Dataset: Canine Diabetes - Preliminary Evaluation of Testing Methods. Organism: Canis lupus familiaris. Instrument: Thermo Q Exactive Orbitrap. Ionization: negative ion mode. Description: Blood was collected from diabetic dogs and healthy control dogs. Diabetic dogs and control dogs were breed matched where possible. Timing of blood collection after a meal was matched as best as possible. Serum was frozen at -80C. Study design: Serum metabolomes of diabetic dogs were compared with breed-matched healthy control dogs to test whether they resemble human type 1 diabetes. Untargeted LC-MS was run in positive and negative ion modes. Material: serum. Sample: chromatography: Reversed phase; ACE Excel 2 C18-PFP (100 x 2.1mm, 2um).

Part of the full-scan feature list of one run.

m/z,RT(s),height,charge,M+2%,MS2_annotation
268.8008,41,1.6e7,-,-,
278.8296,41,1.4e7,-,-,
276.8326,41,1.1e7,-,-,
270.7980,41,1.0e7,-,-,
266.8038,41,9.7e6,-,-,
210.8424,41,7.8e6,-,-,
218.8740,41,7.7e6,-,-,
220.8710,41,7.5e6,-,-,
280.8266,41,6.6e6,-,-,
208.8455,41,6.6e6,-,-,
96.9218,41,5.1e6,-,-,
336.7883,41,4.3e6,-,-,
160.9154,41,4.0e6,-,-,
212.8396,41,3.8e6,-,-,
272.7952,41,3.4e6,-,-,
334.7914,41,2.7e6,-,-,
338.7852,41,2.7e6,-,-,
162.9125,41,2.6e6,-,-,
222.8681,41,2.4e6,-,-,
452.7059,41,1.8e6,-,-,
454.7031,41,1.8e6,-,-,
284.7750,41,1.7e6,-,-,
394.7469,41,1.6e6,-,-,
570.6198,41,1.4e6,-,-,
294.8035,41,1.4e6,-,-,
282.8238,41,1.3e6,-,-,
512.6613,41,1.3e6,-,-,
396.7438,41,1.2e6,-,-,
286.7723,41,1.2e6,-,-,
292.8066,41,1.2e6,-,-,
456.7000,41,1.1e6,-,-,
568.6232,41,1.1e6,-,-,
572.6167,41,1.1e6,-,-,
282.7777,41,1.0e6,-,-,
510.6647,41,9.7e5,-,-,
214.8365,41,8.6e5,-,-,
392.7501,41,8.2e5,-,-,
340.7823,41,7.7e5,-,-,
514.6575,41,6.8e5,-,-,
352.7624,41,6.7e5,-,-,
226.8161,41,6.1e5,-,-,
398.7410,41,5.1e5,-,-,
288.7689,41,4.8e5,-,-,
179.0561,42,5.3e7,1,-,
225.0614,42,2.8e7,1,-,
89.0240,42,1.2e7,-,-,
161.0456,42,7.9e6,-,-,
119.0350,42,6.8e6,-,-,
113.0243,42,6.0e6,-,-,
143.0350,42,4.9e6,-,-,
101.0242,42,4.9e6,-,-,
118.0510,42,2.6e6,-,-,
224.8188,42,5.3e5,-,-,
578.5623,42,4.8e5,-,-,
152.8837,43,1.4e7,-,-,
150.8866,43,1.3e7,-,-,
154.0622,43,8.8e6,-,-,
326.7593,43,5.4e6,-,-,
154.8808,43,4.6e6,-,-,
328.7566,43,4.0e6,-,-,
386.7151,43,2.6e6,-,-,
324.7623,43,2.6e6,-,-,
384.7182,43,2.6e6,-,-,
444.6739,43,2.1e6,-,-,
330.7535,43,1.9e6,-,-,
442.6771,43,1.7e6,-,-,
108.9018,43,1.6e6,-,-,
388.7123,43,1.3e6,-,-,
131.0460,43,6.2e5,-,-,
166.8603,43,5.4e5,-,-,
124.0074,43,2.0e7,-,-,C2H7NO3S [M-H]-
145.0619,43,1.6e7,1,-,
181.9659,43,6.1e6,-,-,
175.0248,43,4.3e6,-,-,
203.0210,43,2.3e6,-,-,
183.9631,43,2.2e6,-,-,
215.3632,43,1.7e6,-,-,
231.0266,43,1.5e6,-,-,
110.8990,43,1.4e6,-,-,
262.9759,43,1.3e6,-,-,
304.0699,43,1.1e6,-,-,
126.0033,43,9.7e5,-,-,
181.0379,43,7.1e5,-,-,
205.0179,43,6.1e5,-,-,
283.0011,43,4.8e5,-,-,
215.0328,44,1.6e9,1,33,
213.0176,44,2.2e7,1,-,
177.0405,44,1.1e7,-,-,
225.0990,44,9.4e6,1,-,
193.0353,44,9.3e6,1,-,
178.0486,44,5.0e6,-,-,
155.0116,44,2.5e6,-,-,
393.0806,44,2.2e6,-,-,
117.0193,44,2.1e6,-,-,
281.0043,44,1.8e6,-,-,
115.0036,44,1.6e6,-,-,
189.0038,44,1.2e6,-,-,
229.0124,44,1.2e6,-,-,
357.1037,44,1.2e6,-,-,
217.1170,44,1.2e6,-,-,
325.1256,44,1.2e6,-,-,
147.0298,44,1.1e6,-,-,
214.6984,44,1.1e6,-,-,
207.0151,44,1.1e6,-,-,
173.0094,44,9.8e5,-,-,
219.0145,44,8.4e5,-,-,
99.0084,44,7.8e5,-,-,
130.9986,44,7.7e5,-,-,
100.0163,44,7.2e5,-,-,
211.0021,44,7.1e5,-,-,
127.0036,44,7.0e5,-,-,
157.0142,44,6.6e5,-,-,
160.0379,44,6.4e5,-,-,
142.9985,44,6.2e5,-,-,C5H3O5-
141.0193,44,5.7e5,-,-,
205.0353,44,5.2e5,-,-,
367.1050,45,2.7e7,1,3,
195.0510,45,1.3e7,1,-,
197.0223,45,1.1e7,1,34,
80.9744,45,1.0e7,1,44,
221.0298,45,7.2e6,1,-,
366.1086,45,7.1e6,-,-,
159.0299,45,5.5e6,-,-,
103.0034,45,2.4e6,-,-,
241.0296,45,2.0e6,-,-,
87.0083,45,1.8e6,-,-,
217.1127,45,1.3e6,-,-,
209.0303,45,1.2e6,-,-,
161.0092,45,1.2e6,-,-,
237.0247,45,1.2e6,-,-,
157.0086,45,9.0e5,-,-,
275.0537,45,8.3e5,-,-,
216.9407,45,6.8e5,-,-,
243.0255,45,6.3e5,-,-,
240.0330,45,5.7e5,-,-,
223.0455,45,7.5e7,1,2,C7H11O8-
124.9914,45,3.1e7,1,5,
258.9821,45,1.0e7,1,101,
129.0194,45,3.5e6,-,-,
411.0951,45,3.1e6,1,-,
195.9925,45,1.6e6,-,-,
176.0329,45,1.6e6,-,-,
383.1000,45,1.4e6,-,-,
239.0415,45,1.3e6,-,-,
267.0353,45,1.3e6,-,-,
183.0070,45,9.6e5,-,-,
122.9758,45,8.8e5,-,-,
410.0987,45,8.3e5,-,-,
167.9974,45,7.9e5,-,-,
447.0992,45,7.9e5,-,-,
555.1556,45,7.8e5,-,-,
152.9958,45,7.0e5,-,-,
547.1694,45,5.8e5,-,-,
78.9182,45,2.7e6,-,-,
80.9162,45,2.5e6,-,-,
163.0182,45,1.6e6,-,-,
156.8953,45,5.5e5,-,-,
146.0459,46,9.0e6,1,-,
292.0720,46,3.2e6,1,35,
295.0476,46,1.6e6,-,-,
251.0409,46,9.3e5,-,-,
242.0792,46,8.8e5,-,-,
138.9708,46,7.1e5,-,-,
204.0039,46,6.4e5,-,-,
353.0899,46,6.2e5,-,-,
170.9966,46,5.4e5,-,-,
201.9656,46,5.0e5,-,-,
323.0788,46,5.8e6,-,-,
199.9692,46,4.8e6,-,-,
277.0367,46,4.0e6,-,-,
163.0249,46,3.8e6,1,-,
165.0404,46,3.7e6,1,-,
239.1146,46,2.2e6,-,-,
257.0539,46,1.7e6,-,-,
256.0595,46,1.6e6,-,-,
132.9951,46,1.5e6,-,-,
322.0823,46,1.4e6,-,-,
344.1019,46,1.3e6,1,-,
276.0404,46,1.1e6,-,-,
154.8985,46,8.1e5,-,-,
258.0557,46,6.4e5,-,-,
174.0883,47,2.5e7,1,1,
126.9051,47,7.2e6,-,-,
164.0387,47,5.9e6,-,-,
210.0653,47,5.5e6,1,30,
131.0826,47,3.1e6,1,-,
189.0213,47,2.3e6,-,-,
232.0469,47,2.3e6,-,-,
269.0510,47,1.9e6,1,-,
377.0854,47,1.7e6,1,32,
279.0527,47,1.4e6,-,-,
179.0200,47,9.6e5,-,-,
185.0219,47,7.7e5,-,-,
234.0442,47,7.5e5,-,-,
233.0108,47,5.8e5,-,-,
135.0300,47,5.4e7,1,1,
197.8079,47,3.1e6,-,-,
242.0430,47,3.1e6,1,35,
195.8110,47,2.4e6,-,-,
207.0509,47,1.7e6,1,-,C7H11O7-
199.8051,47,1.5e6,-,-,
146.9467,47,1.4e6,-,-,
162.8392,47,1.4e6,-,-,
160.8418,47,1.2e6,-,-,
315.0931,47,9.2e5,-,-,
75.0082,47,8.6e5,-,-,
342.1034,47,7.7e5,-,-,
245.0429,47,6.3e5,-,-,
148.9438,47,4.8e5,-,-,
333.0591,47,4.8e5,-,-,
157.0366,48,6.1e7,1,1,
193.0133,48,9.6e6,1,33,
152.0484,48,5.3e6,1,36,
308.0987,48,1.5e6,1,-,
296.0621,48,1.5e6,-,-,
114.0309,48,1.2e6,-,-,
158.0336,48,8.9e5,-,-,
191.0197,49,5.2e6,1,-,
152.0023,49,2.4e6,1,5,
162.0771,49,2.1e6,1,-,
206.0669,49,1.1e6,-,-,
247.0315,49,9.0e5,-,-,
97.0040,49,5.6e5,-,-,
207.0146,49,8.5e6,1,1,C6H7O8-
200.9652,49,3.5e6,-,-,
110.9699,49,1.7e6,1,-,
199.0378,49,1.5e6,1,30,
282.0829,49,1.4e6,-,-,
82.9537,49,1.1e6,-,-,
174.0459,49,7.0e5,-,-,
105.0191,50,3.8e6,1,-,C3H5O4-
149.0455,50,2.7e6,1,-,
132.0303,50,1.7e6,1,-,C4H6NO4-
209.0665,50,1.1e6,1,-,
228.9963,50,1.1e6,1,-,C6H6NaO8-
180.0336,50,8.1e5,-,-,
369.0673,50,7.9e5,1,-,C12H17O13-
110.9756,50,5.9e5,-,-,
187.0472,52,3.0e6,1,-,
182.0128,52,1.1e6,1,3,C4H8NO5S-
223.0239,52,8.2e5,1,-,
323.0731,52,7.5e5,1,-,
233.0777,52,6.7e5,-,-,
220.9394,53,1.2e6,1,8,
118.9986,53,1.1e6,1,-,C3H3O5-
130.0622,54,7.5e6,1,-,
88.0401,54,2.6e6,-,-,
178.9835,54,1.1e6,1,-,
166.0388,54,8.9e5,-,-,
198.0496,54,8.7e5,-,-,
181.0618,54,7.4e5,-,-,
160.0615,54,6.9e5,-,-,
188.0208,54,5.0e5,-,-,
274.1044,54,4.9e5,-,-,
103.0035,55,9.8e5,1,-,
157.0366,56,4.6e6,1,-,
188.1040,56,1.4e6,1,-,
277.0425,56,9.5e5,1,-,
226.9963,56,1.3e6,1,-,
208.9857,56,8.7e5,1,32,
206.1033,57,6.2e6,1,-,
250.0931,57,4.2e6,1,2,
340.0883,57,3.1e6,1,3,
146.0823,57,2.2e6,1,-,C6H12NO3-
281.0149,57,1.6e6,1,3,C8H9O11-
196.0745,57,1.4e6,1,34,
173.0091,57,8.5e5,1,-,
501.1938,57,6.2e5,-,-,
293.0512,57,5.3e5,-,-,C10H13O10-
311.0620,57,5.2e5,-,-,
99.0085,57,4.9e5,-,-,
119.0350,58,1.1e7,1,1,C4H7O4-
173.0931,58,3.1e6,1,-,
166.0179,58,2.6e6,1,4,
194.0491,58,1.2e6,-,-,
155.0462,58,8.5e5,-,-,C6H7N2O3-
173.0567,61,1.2e6,1,-,
201.1356,61,5.7e5,-,-,
144.0302,63,1.1e6,1,-,C5H6NO4-
156.9754,63,5.6e5,1,8,
133.0143,64,5.7e6,1,1,C4H5O5-
163.0248,65,7.2e5,1,-,
146.0459,65,1.6e6,1,-,
196.0727,65,9.8e5,-,-,N-Acetylhistidine; C8H11N3O3 [M-H]-
124.9914,66,9.4e6,1,4,
174.9560,67,1.4e6,1,-,
160.8420,67,1.2e6,1,92,
191.0197,67,5.1e5,1,35,C6H7O7-
119.0350,68,2.5e7,1,1,C4H7O4-
112.9856,68,2.0e7,1,-,
220.9394,68,3.2e6,1,4,
116.0717,68,1.4e6,1,-,
187.0223,68,6.1e5,-,-,
169.0618,71,1.3e6,-,-,
116.0352,71,1.1e6,-,-,
96.9693,71,5.3e5,-,-,
201.0379,73,4.9e6,1,-,
157.0117,73,1.7e6,1,-,
263.0082,73,1.1e6,1,-,
149.0090,73,6.5e5,-,-,C4H5O6-
89.0238,73,3.0e8,1,1,
133.0142,73,1.0e7,1,1,
187.0417,73,7.4e6,1,1,
131.0461,73,2.6e6,1,-,
87.0085,73,2.6e6,1,-,C3H3O3-
146.0822,73,2.3e6,1,-,C6H12NO3-
186.0454,73,1.7e6,-,-,
201.0015,73,1.2e6,-,-,C5H6NaO7-
224.0233,73,1.1e6,1,-,
88.0401,73,7.0e5,-,-,
269.0876,73,6.9e5,1,-,
177.0403,73,6.6e5,-,-,
146.9830,73,6.5e5,-,-,
221.0777,73,6.4e5,-,-,
278.1243,74,1.2e6,-,-,C11H20NO7-
178.0543,76,1.0e6,-,-,
187.0723,77,7.5e6,1,1,C7H11N2O4-
254.9815,77,5.0e6,1,3,C6H7O9S-
277.0675,77,6.3e5,1,-,
111.0199,82,1.5e6,1,-,
148.0438,84,1.6e6,-,-,
243.0620,87,4.5e6,1,1,Pseudouridine; C9H12N2O6 [M-H]-
333.0575,87,1.1e6,1,2,
147.0299,92,8.3e5,1,-,C5H7O5-
174.9560,95,1.4e6,-,-,
133.0506,95,6.7e5,1,-,
272.0887,96,5.2e6,1,2,
318.0940,96,5.1e6,1,2,
362.0840,96,3.4e6,1,3,
308.0654,96,1.4e6,1,33,
370.0556,96,9.5e5,1,5,
288.0836,96,7.0e5,1,-,
242.0782,96,6.4e5,1,-,
129.0194,98,4.1e6,1,1,
96.9598,103,6.7e6,-,-,
208.9373,103,7.5e5,1,5,
160.0615,104,1.1e6,1,-,C6H10NO4-
83.0246,107,7.6e5,1,-,
128.0353,108,1.5e7,1,1,C5H6NO3-
257.0163,108,1.8e6,1,2,C7H5N4O7-
264.9881,108,7.6e5,-,-,
196.0226,108,5.4e5,-,-,C6H7NNaO5-
167.0210,109,9.7e6,1,1,
292.0786,111,6.6e5,1,-,
130.0509,113,1.3e6,1,-,C5H8NO3-
191.0197,114,4.3e6,1,1,
151.0070,116,9.8e5,1,5,
153.0669,119,6.2e5,1,-,
135.0313,120,1.0e7,1,1,C5H3N4O-
181.0367,120,6.3e5,1,13,
101.0242,121,2.2e6,1,-,C4H5O3-
125.0219,121,7.6e5,1,-,
186.9924,121,5.4e5,1,-,
117.0193,121,1.5e6,1,-,C4H5O4-
89.0237,121,9.2e5,-,-,
161.0091,121,6.9e5,1,-,C5H5O6-
139.0070,126,4.8e6,1,5,
103.0398,127,8.4e7,1,1,
147.0299,127,4.5e6,1,1,
171.0274,127,3.6e6,1,1,
229.0691,127,1.1e6,1,-,
232.9978,127,1.1e6,1,-,
215.0731,127,8.0e5,1,-,
215.0173,127,5.7e5,1,6,
302.0993,128,1.5e6,1,-,
256.0938,128,8.9e5,1,-,
346.0890,128,7.8e5,1,-,
89.0238,129,9.4e5,-,-,
156.9754,132,6.6e5,-,-,
188.0564,132,5.1e5,1,-,C7H10NO5-
130.0873,132,4.6e5,1,-,
130.0510,133,2.8e6,1,-,
89.0238,135,7.9e5,-,-,
160.8420,135,6.0e5,-,-,
162.8391,135,5.3e5,-,-,
117.0193,137,1.3e7,1,1,C4H5O4-
121.0328,137,4.8e5,-,-,
243.0483,138,4.6e5,-,-,
89.9909,139,1.2e6,-,-,
103.0398,139,1.3e8,1,1,C4H7O3-
147.0298,139,3.6e6,1,1,
229.0691,139,3.3e6,1,1,
215.0173,139,1.3e6,1,2,
101.0243,139,1.3e6,1,-,
215.0731,139,1.1e6,1,-,
291.0397,140,8.0e5,1,-,
160.9986,140,5.4e5,1,31,
171.0274,141,1.7e6,1,2,C5H8NaO5-
232.9978,142,5.3e5,1,-,
145.0618,143,9.2e5,1,-,
102.0558,143,4.6e5,-,-,
151.0261,147,1.3e7,1,-,
116.9829,147,7.0e6,-,-,C3HO5-
220.9394,147,3.4e6,-,-,
241.0214,147,1.4e6,1,1,
130.0873,148,6.2e5,1,-,C6H12NO2-
189.0404,150,5.4e6,1,1,C7H9O6-
89.0237,152,6.4e5,-,-,
233.0124,153,6.5e5,-,-,C8H9O6S-
161.0455,180,1.7e6,1,1,
